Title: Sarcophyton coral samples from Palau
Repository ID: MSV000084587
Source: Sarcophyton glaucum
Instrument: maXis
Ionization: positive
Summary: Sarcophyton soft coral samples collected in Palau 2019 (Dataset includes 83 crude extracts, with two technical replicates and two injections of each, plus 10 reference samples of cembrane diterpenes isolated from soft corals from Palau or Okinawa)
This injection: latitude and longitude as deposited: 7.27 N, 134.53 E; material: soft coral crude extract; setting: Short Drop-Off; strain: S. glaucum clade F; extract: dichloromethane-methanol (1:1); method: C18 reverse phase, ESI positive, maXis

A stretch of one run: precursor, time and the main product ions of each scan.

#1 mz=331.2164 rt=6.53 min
91.0206 (1650) 93.0374 (2778) 95.0535 (2695) 105.0387 (4641) 107.0548 (4080) 109.0713 (1946) 119.0564 (3506) 121.0360 (1649) 121.0725 (6030) 123.0520 (1848) 131.0583 (3176) 133.0374 (1871) 133.0738 (4478) 135.0538 (1907) 135.0897 (1605) 143.0590 (2198) 145.0759 (4951) 147.0557 (1636) 147.0909 (3545) 149.0712 (10000) 151.0875 (1761) 157.0770 (2900) 159.0927 (3716) 161.0726 (2488) 161.1087 (2048) 163.0879 (1998) 169.0778 (1699) 171.0944 (1821) 173.1100 (2627) 175.0894 (4397) 183.0953 (1849) 185.1108 (1918) 197.1132 (1667) 199.1287 (2336) 227.1251 (2362) 253.1803 (1890)

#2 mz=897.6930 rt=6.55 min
75.0083 (557) 85.0676 (332) 93.0218 (2654) 133.0229 (402) 299.2821 (517) 317.2940 (10000) 318.2975 (2123) 319.2998 (260) 395.3081 (571) 471.3256 (524)

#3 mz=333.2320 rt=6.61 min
81.0352 (3337) 91.0212 (3557) 93.0370 (6143) 105.0390 (7520) 107.0551 (7588) 109.0709 (5269) 119.0564 (8940) 121.0724 (5596) 131.0581 (6787) 133.0740 (9053) 135.0539 (4263) 135.0900 (5200) 143.0599 (9629) 145.0752 (10000) 147.0552 (3945) 147.0917 (7173) 149.0709 (4893) 155.0617 (3560) 157.0771 (5986) 159.0928 (8325) 161.0724 (5049) 161.1085 (4058) 163.0885 (7988) 169.0780 (3838) 171.0939 (7676) 173.1102 (5122) 175.0905 (3799) 175.1263 (3694) 185.1112 (6743) 199.1279 (8335) 203.1237 (5366) 213.1446 (4929) 223.1301 (3616) 255.1951 (7461) 283.1919 (3306) 301.2034 (9785)

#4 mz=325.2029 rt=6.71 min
79.0223 (125) 83.0530 (140) 85.0316 (126) 91.0236 (126) 93.0372 (256) 95.0169 (146) 105.0361 (326) 107.0548 (171) 111.0516 (140) 119.0568 (258) 123.0879 (193) 128.9977 (248) 131.0579 (153) 135.0908 (180) 143.0613 (135) 145.0744 (155) 147.0900 (146) 151.0853 (128) 156.0701 (146) 159.0928 (128) 161.1119 (173) 163.1267 (294) 168.0726 (135) 171.0971 (128) 181.0786 (210) 188.0753 (166) 194.0871 (226) 195.0951 (264) 196.1017 (145) 197.1092 (121) 198.1114 (118) 199.0914 (150) 249.1496 (168) 282.2984 (185) 323.1865 (1726) 325.2021 (10000)

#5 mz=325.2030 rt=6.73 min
91.0193 (156) 93.0370 (138) 95.0530 (137) 105.0389 (372) 109.0708 (222) 119.0568 (138) 121.0752 (177) 123.0877 (160) 129.0414 (141) 133.0748 (147) 156.0709 (280) 157.0760 (304) 160.9903 (173) 167.0617 (200) 169.0784 (503) 171.0899 (177) 180.0777 (140) 181.0819 (352) 182.0888 (156) 183.0918 (270) 185.1117 (146) 189.0307 (140) 194.0887 (291) 195.0998 (166) 196.1038 (173) 197.1127 (607) 207.0945 (137) 209.1162 (431) 221.1151 (156) 223.1295 (268) 225.1454 (140) 265.1794 (189) 282.3006 (134) 323.1319 (161) 323.1875 (2280) 325.2023 (10000)

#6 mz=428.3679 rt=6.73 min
81.0346 (292) 84.9941 (10000) 85.0657 (217) 85.9968 (467) 95.0531 (279) 109.0709 (231) 144.0764 (1379) 145.0764 (348) 267.2543 (470) 285.2647 (214) 343.1870 (218) 367.2113 (218) 369.2915 (2367) 370.2961 (249) 428.3670 (9873)

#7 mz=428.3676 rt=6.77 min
81.0350 (369) 84.9944 (10000) 85.9975 (455) 93.0381 (503) 95.0525 (635) 105.0392 (365) 109.0727 (674) 119.0562 (391) 121.0726 (646) 123.0888 (391) 133.0739 (615) 135.0905 (582) 142.1010 (486) 144.0765 (1934) 145.0754 (1110) 147.0906 (376) 157.0774 (461) 159.0926 (844) 161.1058 (529) 173.0728 (411) 173.1091 (376) 177.1085 (404) 191.0840 (378) 311.2850 (479) 341.1677 (859) 343.1845 (499) 359.1798 (1439) 361.1970 (505) 367.2160 (554) 369.2305 (396) 369.2912 (2167) 370.2906 (613) 387.1764 (582) 405.1863 (369) 426.2953 (1796) 428.3663 (10000)

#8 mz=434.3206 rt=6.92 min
81.0349 (514) 86.0262 (3149) 93.0377 (792) 95.0533 (897) 105.0388 (820) 107.0551 (1271) 109.0701 (827) 119.0563 (573) 121.0729 (752) 123.0521 (2581) 123.0878 (622) 124.0149 (534) 128.0789 (510) 131.0589 (505) 133.0752 (986) 135.0538 (638) 137.0685 (555) 140.0801 (1646) 142.0964 (10000) 143.0993 (1052) 145.0763 (693) 147.0909 (615) 149.0711 (495) 159.0942 (515) 161.0717 (685) 169.1244 (649) 170.1309 (540) 182.1314 (491) 189.1060 (595) 266.2325 (712) 278.2347 (537) 372.2800 (570) 374.2954 (2212) 375.2997 (682) 432.3085 (562) 434.3208 (5386)

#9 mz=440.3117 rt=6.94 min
124.0088 (152) 125.0163 (83) 130.0023 (95) 149.0554 (95) 152.0437 (925) 153.0486 (103) 163.0736 (68) 166.0607 (211) 176.0828 (80) 194.0959 (153) 222.1294 (104) 236.1466 (146) 264.1782 (90) 292.2122 (58) 306.2289 (80) 360.3155 (570) 361.3194 (151) 362.2950 (177) 363.3007 (51) 376.3107 (1759) 377.3138 (434) 378.3173 (65) 425.2870 (257) 426.2920 (60) 440.3115 (10000)

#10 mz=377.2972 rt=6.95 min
109.0345 (468) 123.0517 (1438) 147.0913 (202) 179.1213 (10000) 180.1246 (1218) 193.1395 (408) 321.2315 (955) 359.2841 (331) 377.2971 (3728)

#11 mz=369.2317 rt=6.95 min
81.0370 (279) 93.0300 (349) 95.0502 (488) 96.0567 (267) 105.0394 (249) 107.0555 (834) 109.0718 (512) 111.0506 (406) 117.0435 (352) 119.0574 (373) 121.0726 (500) 124.0587 (291) 131.0578 (685) 133.0753 (646) 143.0589 (585) 144.0645 (455) 145.0765 (309) 147.0932 (252) 149.1046 (291) 156.0670 (276) 157.0740 (318) 159.0936 (370) 161.1090 (506) 167.0433 (258) 175.1272 (324) 201.1449 (300) 211.1310 (276) 267.1342 (282) 307.1931 (358) 309.2115 (358) 325.1909 (267) 326.2058 (379) 327.2180 (2947) 328.2242 (564) 367.2169 (600) 369.2321 (10000)

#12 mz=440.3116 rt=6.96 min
95.0006 (51) 124.0083 (171) 125.0168 (123) 130.0025 (90) 136.0464 (53) 149.0556 (80) 152.0436 (958) 153.0483 (114) 163.0733 (84) 166.0607 (232) 176.0827 (68) 194.0946 (174) 222.1279 (137) 236.1455 (148) 264.1783 (93) 292.2118 (75) 306.2272 (79) 334.2632 (52) 360.3156 (620) 361.3184 (172) 362.2953 (159) 376.3107 (1896) 377.3142 (464) 378.3142 (65) 425.2877 (231) 426.2891 (76) 440.3117 (10000)

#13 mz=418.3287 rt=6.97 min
90.0033 (350) 108.0173 (1437) 336.3163 (4673) 337.3195 (1044) 354.3276 (10000) 355.3311 (2192) 356.3347 (304)

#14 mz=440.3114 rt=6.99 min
84.9944 (67) 95.0002 (64) 95.0522 (88) 107.0537 (61) 123.0523 (73) 124.0077 (254) 125.0170 (245) 130.0024 (84) 134.0314 (65) 152.0436 (1102) 163.0728 (81) 166.0610 (236) 176.0834 (165) 184.0496 (64) 194.0946 (216) 211.0760 (131) 222.1285 (217) 236.1450 (239) 264.1760 (83) 292.2127 (58) 306.2292 (109) 319.1777 (55) 360.3157 (690) 361.3152 (173) 362.2954 (186) 363.2985 (79) 376.3100 (1945) 377.3127 (538) 378.3205 (90) 405.2487 (82) 421.2638 (240) 422.2701 (116) 425.2883 (259) 426.2871 (66) 438.2936 (56) 440.3116 (10000)

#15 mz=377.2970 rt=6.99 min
81.0343 (311) 93.0366 (190) 95.0527 (587) 107.0553 (403) 109.0338 (653) 109.0714 (293) 111.0499 (311) 119.0570 (399) 121.0728 (478) 123.0519 (7886) 123.0884 (276) 124.0554 (667) 133.0740 (421) 135.0539 (629) 135.0901 (251) 137.0695 (682) 147.0909 (536) 149.0718 (247) 149.1073 (351) 159.0933 (205) 161.1088 (304) 165.1030 (236) 177.1051 (199) 179.1214 (3066) 180.1255 (382) 193.1383 (228) 303.2191 (610) 317.2735 (319) 321.2312 (7183) 322.2355 (1274) 323.2368 (235) 331.2892 (334) 335.2484 (356) 359.2843 (716) 360.2876 (309) 377.2967 (10000)

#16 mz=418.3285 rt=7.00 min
90.0035 (454) 108.0169 (1151) 336.3163 (4180) 337.3206 (1033) 354.3279 (10000) 355.3314 (2214) 356.3319 (249) 399.2791 (254)

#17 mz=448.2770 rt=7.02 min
95.0527 (195) 107.0596 (148) 109.0376 (114) 116.0772 (106) 134.0693 (1158) 147.0934 (132) 154.0993 (151) 156.0545 (2216) 157.0566 (253) 175.0912 (122) 177.1028 (135) 183.0926 (118) 184.0499 (178) 196.1169 (323) 197.0625 (135) 202.0645 (3809) 203.0672 (485) 214.1241 (150) 215.1335 (106) 233.0863 (118) 287.1851 (3521) 288.1886 (543) 291.1486 (222) 311.1801 (185) 325.2058 (122) 341.1657 (193) 343.1833 (388) 359.1775 (273) 361.1941 (258) 387.1814 (247) 389.1938 (156) 405.1813 (196) 407.2013 (237) 445.2714 (140) 446.2894 (120) 448.2763 (10000)

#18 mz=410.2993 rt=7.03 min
107.0532 (216) 109.0733 (289) 123.0338 (521) 133.0747 (396) 135.0894 (445) 136.0463 (1514) 145.0775 (385) 150.0621 (347) 157.0764 (274) 168.0677 (241) 171.0934 (241) 173.0748 (298) 177.0707 (334) 183.0958 (269) 192.1125 (210) 206.1289 (543) 234.1694 (210) 237.1461 (256) 276.2177 (243) 293.1644 (321) 297.2108 (261) 309.1555 (229) 311.1805 (740) 329.1887 (528) 341.1996 (223) 346.2983 (1599) 347.3041 (227) 351.1838 (310) 369.2322 (1439) 370.2353 (439) 371.2377 (241) 393.3382 (214) 395.2745 (299) 408.2408 (261) 408.2825 (292) 410.3004 (10000)

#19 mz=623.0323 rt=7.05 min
95.0531 (595) 121.0722 (290) 289.9308 (381) 322.1934 (817) 322.6983 (304) 323.1897 (994) 325.2032 (10000) 326.2057 (457) 331.1997 (288) 331.9414 (643) 341.1685 (741) 343.2154 (378) 351.9517 (384) 359.1806 (899) 377.1912 (458) 393.9618 (1188) 413.9713 (795) 415.9663 (820) 455.9842 (1231) 457.9821 (346) 473.3127 (2158) 473.8152 (1723) 474.3180 (1007) 475.9898 (1369) 477.9841 (2033) 507.2793 (444) 540.0039 (5665) 541.0089 (674) 558.0157 (1992) 623.0319 (6600)

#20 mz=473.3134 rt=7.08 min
81.0348 (1273) 93.0372 (1240) 95.0530 (3606) 105.0395 (777) 107.0550 (1469) 109.0707 (977) 119.0564 (1237) 121.0723 (1530) 135.0896 (632) 147.0911 (746) 161.1103 (773) 180.0769 (920) 189.0830 (1425) 198.0897 (649) 223.0472 (760) 229.0992 (935) 241.0592 (722) 313.1857 (866) 315.1526 (810) 322.1948 (3542) 322.6960 (1569) 323.1989 (690) 331.1988 (884) 331.7030 (688) 341.1694 (7832) 342.1729 (2100) 359.1811 (10000) 360.1826 (2371) 377.1924 (3782) 378.1947 (884) 395.2019 (1788) 412.2757 (2317) 413.2793 (728) 427.2082 (1566) 445.2220 (1688) 473.3106 (4070)

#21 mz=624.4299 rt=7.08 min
95.0530 (268) 322.1945 (586) 322.6953 (310) 323.1922 (317) 325.2033 (10000) 326.2063 (1451) 331.2001 (241) 341.1693 (275) 343.2145 (541) 359.1806 (425) 473.3133 (2593) 473.8149 (1804) 474.3179 (726) 474.8200 (266) 482.3189 (381) 482.8203 (253) 507.2758 (241) 540.0039 (525) 622.0291 (7520)

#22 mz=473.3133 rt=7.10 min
81.0338 (230) 93.0365 (567) 95.0530 (790) 107.0544 (340) 121.0731 (287) 161.1090 (229) 180.0768 (318) 189.0826 (424) 241.0576 (256) 313.1932 (219) 315.1512 (220) 315.2159 (472) 322.1939 (727) 322.6970 (363) 323.1987 (267) 331.2016 (331) 331.6995 (217) 341.1687 (1401) 342.1709 (333) 359.1796 (1753) 360.1848 (450) 375.2440 (543) 377.1925 (815) 378.1969 (263) 395.2036 (331) 412.2755 (10000) 413.2785 (2500) 414.2822 (492) 427.2106 (414) 437.3389 (233) 455.3439 (268) 471.3248 (435)

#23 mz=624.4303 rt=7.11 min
323.1876 (215) 325.2032 (2539) 326.2063 (348) 477.9842 (221) 540.0042 (629) 622.0289 (10000)

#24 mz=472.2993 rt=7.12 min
95.0529 (145) 97.0688 (328) 121.0723 (236) 133.0741 (171) 135.0887 (146) 143.0578 (145) 145.0753 (471) 157.0770 (212) 159.0922 (156) 171.0939 (253) 315.2193 (451) 375.2414 (271) 412.2760 (6846) 413.2791 (1993) 414.2817 (330) 419.3258 (179) 437.3366 (204) 455.3470 (404) 472.2994 (10000)

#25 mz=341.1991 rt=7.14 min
81.0352 (403) 91.0219 (403) 95.0548 (266) 105.0388 (516) 119.0597 (416) 121.0726 (654) 123.0506 (259) 133.0728 (333) 135.0546 (365) 135.0902 (243) 143.0591 (458) 144.0662 (385) 145.0751 (272) 147.0929 (221) 149.0700 (227) 161.0738 (275) 167.0874 (247) 180.0726 (413) 185.1122 (544) 190.1452 (211) 197.1151 (282) 209.0588 (455) 211.1311 (541) 223.1329 (231) 241.0542 (378) 265.0958 (224) 323.1607 (346) 339.1814 (1781) 339.3338 (218) 341.1983 (10000)

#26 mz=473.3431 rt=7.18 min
68.9961 (3441) 71.0477 (978) 75.0083 (1076) 85.0670 (4297) 95.0516 (1349) 96.9959 (6521) 103.0068 (2608) 105.0372 (705) 107.0553 (1099) 113.1029 (682) 135.0943 (1721) 139.0493 (879) 145.0249 (2948) 147.0928 (674) 149.1113 (1160) 157.0262 (1304) 163.0849 (712) 165.0682 (728) 173.0779 (849) 173.1090 (864) 184.0524 (1789) 184.9710 (1084) 187.0910 (864) 187.1283 (811) 191.0841 (978) 199.0888 (690) 315.2236 (690) 329.2366 (841) 343.1849 (4168) 361.1944 (2100) 369.3489 (705) 373.2546 (1160) 412.2756 (10000) 413.2875 (1971) 471.2646 (1046) 471.3372 (4577)

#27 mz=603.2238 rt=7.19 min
444.2255 (273) 455.2199 (166) 471.2150 (282) 472.2209 (328) 482.2060 (555) 483.2104 (748) 484.1861 (519) 485.1940 (310) 488.2159 (404) 497.1951 (483) 498.2022 (5400) 499.2085 (6230) 500.2144 (2391) 501.2202 (778) 502.2256 (193) 516.2136 (564) 517.2153 (218) 520.2081 (661) 521.2139 (307) 525.1901 (452) 526.1974 (798) 527.2052 (7490) 528.2088 (2612) 529.2071 (1191) 530.1860 (376) 543.2001 (1085) 544.2068 (1332) 545.2097 (574) 546.2183 (185) 547.2301 (200) 548.2070 (371) 559.2308 (221) 575.2272 (233) 585.2104 (234) 601.3955 (163) 603.2230 (10000)

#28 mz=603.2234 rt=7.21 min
133.0729 (259) 145.0748 (267) 147.0911 (347) 173.1088 (268) 471.2161 (500) 482.2063 (558) 483.2165 (835) 484.1870 (568) 485.1938 (356) 488.2209 (464) 497.1919 (689) 498.2015 (6221) 499.2090 (7368) 500.2141 (3416) 501.2224 (2157) 502.2242 (424) 516.2134 (471) 517.2145 (291) 520.2101 (1157) 521.2122 (360) 525.1885 (473) 526.1949 (1114) 527.2053 (7959) 528.2084 (3113) 529.2192 (1956) 530.2166 (636) 531.1998 (345) 543.2016 (1110) 544.2074 (1321) 545.2126 (687) 546.2225 (410) 548.2064 (589) 559.2368 (270) 585.2112 (289) 601.3993 (536) 603.2233 (10000)

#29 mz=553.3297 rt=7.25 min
119.0562 (2837) 121.0364 (2886) 121.0722 (3845) 133.0741 (3708) 143.0595 (2473) 145.0751 (3381) 157.0769 (5376) 159.0916 (2400) 169.0784 (3806) 170.0846 (1852) 171.0944 (4131) 173.1097 (2925) 181.0797 (3262) 182.0862 (1985) 183.0951 (2218) 184.1010 (1781) 193.0803 (2108) 195.0969 (2474) 196.1037 (5605) 197.1122 (3513) 199.1282 (2620) 207.0979 (2581) 209.1089 (2400) 211.1292 (10000) 212.1341 (2373) 221.1134 (2195) 223.1306 (2240) 225.1085 (2024) 225.1450 (2561) 233.1117 (1929) 235.1307 (2610) 237.1474 (2585) 263.1265 (2209) 277.1819 (1918) 319.1941 (4263) 553.3284 (5981)

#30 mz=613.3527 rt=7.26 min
119.0573 (2661) 121.0374 (1909) 121.0730 (3318) 131.0584 (2103) 145.0753 (2688) 147.0907 (1798) 149.0719 (2429) 157.0775 (3354) 159.0939 (2069) 161.0365 (1667) 163.0884 (1959) 169.0782 (1646) 171.0952 (2827) 173.1109 (1953) 183.0941 (1859) 195.0956 (2642) 196.1037 (2406) 197.1105 (2094) 198.1174 (1665) 199.0908 (1991) 209.1124 (1907) 211.1294 (5659) 223.1301 (1893) 225.1468 (3721) 235.1304 (1898) 237.1468 (1975) 263.1283 (2288) 275.1678 (1807) 319.1934 (5415) 325.2042 (2277) 327.2173 (2615) 535.3173 (1654) 553.3313 (10000) 554.3371 (4224) 611.4106 (4272) 613.3513 (1880)

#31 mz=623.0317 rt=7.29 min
289.9307 (416) 290.9179 (364) 323.1868 (818) 325.2037 (1284) 331.9444 (878) 339.1826 (378) 351.9525 (628) 393.9657 (1436) 413.9697 (1067) 415.9651 (923) 455.9814 (1163) 457.9814 (350) 475.9893 (1431) 477.9846 (2540) 540.0040 (7577) 541.0071 (826) 558.0163 (2385) 621.4122 (366) 623.0318 (10000)

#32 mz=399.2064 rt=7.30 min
81.0356 (136) 105.0380 (118) 109.0705 (142) 117.0624 (111) 119.0582 (176) 120.0601 (256) 123.0513 (118) 123.0899 (216) 137.0294 (170) 145.9435 (134) 147.0935 (273) 151.0475 (122) 157.0777 (114) 159.0915 (327) 161.1067 (204) 163.1219 (199) 164.0118 (113) 164.9966 (144) 175.1250 (111) 179.0235 (116) 197.1161 (181) 199.1264 (158) 209.1112 (154) 213.1467 (119) 225.1441 (196) 287.1131 (211) 311.2811 (147) 337.2002 (227) 339.1767 (121) 341.2008 (325) 343.1823 (212) 375.1768 (131) 397.1977 (150) 397.3045 (132) 397.3773 (129) 399.2065 (10000)

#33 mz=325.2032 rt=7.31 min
79.0196 (532) 81.0346 (890) 93.0367 (1586) 95.0542 (826) 105.0391 (1500) 107.0541 (1257) 109.0712 (993) 119.0572 (1326) 121.0728 (1176) 131.0577 (1238) 133.0747 (836) 135.0899 (1356) 145.0782 (1990) 147.0916 (581) 157.0773 (1150) 159.0928 (1643) 161.1107 (792) 163.0173 (560) 164.9989 (564) 171.0118 (641) 171.0952 (686) 172.0782 (1508) 173.1085 (810) 181.0841 (2273) 183.0095 (534) 185.1097 (590) 187.0205 (518) 187.1270 (609) 190.0920 (611) 199.1268 (546) 213.1443 (986) 225.0635 (878) 257.1052 (574) 306.1965 (581) 323.1893 (1974) 325.2028 (10000)

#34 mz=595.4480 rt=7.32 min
306.1985 (596) 306.7006 (285) 309.2072 (10000) 310.2105 (2220) 311.2133 (267) 315.2044 (1874) 315.7066 (972) 316.2075 (244) 324.2104 (299) 327.2184 (404) 343.1837 (306) 361.1964 (213) 449.3202 (667) 449.8210 (564) 450.3224 (245)

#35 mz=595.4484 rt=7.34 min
163.1246 (212) 306.1989 (819) 306.7009 (375) 309.2075 (10000) 310.2108 (2205) 311.2144 (240) 315.2047 (2563) 315.7065 (1254) 316.2082 (343) 324.2105 (411) 327.2184 (382) 343.1854 (389) 361.1957 (255) 449.3203 (851) 449.8223 (613) 450.3244 (286)

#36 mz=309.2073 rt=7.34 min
81.0352 (657) 93.0363 (1506) 94.0426 (508) 104.0017 (719) 105.0389 (657) 107.0542 (1774) 108.0587 (868) 122.0158 (595) 123.0881 (713) 133.0735 (793) 135.0889 (1277) 143.0612 (576) 145.0761 (1587) 146.0807 (602) 146.9868 (490) 148.0950 (546) 152.9969 (701) 156.9970 (533) 159.0881 (738) 161.1082 (645) 165.9714 (688) 171.0989 (589) 172.0906 (602) 176.9980 (521) 180.0230 (608) 181.0872 (602) 183.0604 (521) 189.0362 (775) 190.0898 (781) 207.0497 (1072) 219.0167 (546) 221.0650 (756) 225.0662 (1097) 257.1044 (539) 264.0844 (707) 309.2088 (10000)

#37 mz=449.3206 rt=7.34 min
81.0355 (291) 95.0530 (324) 107.0550 (523) 121.0730 (493) 135.0897 (1045) 147.0914 (301) 159.0933 (313) 163.1247 (1215) 172.0781 (622) 173.1104 (269) 181.0847 (1024) 190.0919 (374) 199.1293 (398) 207.0499 (273) 213.1459 (380) 225.0626 (264) 238.1306 (289) 247.1369 (519) 256.1430 (689) 269.2124 (473) 293.1288 (344) 306.1988 (3323) 306.7000 (1755) 307.2021 (312) 315.2043 (10000) 315.7063 (4700) 316.2070 (920) 324.2105 (1730) 324.7119 (829) 325.1746 (1083) 343.1844 (2729) 344.1887 (584) 361.1961 (1475) 362.2004 (352) 379.2086 (641) 449.3192 (1353)

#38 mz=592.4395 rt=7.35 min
163.1249 (207) 306.1994 (1089) 306.7006 (516) 309.2072 (10000) 310.2109 (1230) 315.2047 (4517) 315.7063 (2152) 316.2072 (495) 324.2101 (709) 324.7128 (266) 327.2186 (403) 343.1846 (298) 361.1965 (232) 449.3203 (2905) 449.8217 (2023) 450.3238 (656)

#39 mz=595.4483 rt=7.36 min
306.1992 (535) 306.7008 (277) 309.2072 (10000) 310.2107 (2104) 311.2146 (243) 315.2046 (1837) 315.7063 (920) 316.2076 (220) 324.2103 (308) 327.2185 (370) 343.1849 (353) 361.1972 (233) 449.3206 (472) 449.8218 (365)

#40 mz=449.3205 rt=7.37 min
107.0545 (911) 119.0568 (565) 121.0721 (461) 133.0744 (539) 135.0892 (1370) 147.0928 (492) 163.1250 (1733) 172.0790 (1004) 173.1112 (706) 181.0847 (1718) 185.1130 (453) 190.0905 (693) 207.0493 (477) 225.0620 (541) 241.1816 (428) 247.1369 (781) 256.1422 (660) 257.1027 (434) 269.2141 (432) 275.1199 (452) 306.1982 (3252) 306.7011 (1897) 315.2050 (10000) 315.7063 (5107) 316.2086 (721) 316.7037 (420) 324.2094 (1912) 324.7121 (1234) 325.1725 (1465) 343.1846 (4077) 344.1870 (745) 361.1988 (1777) 362.2031 (417) 379.2074 (696) 447.3476 (706) 449.3210 (1436)
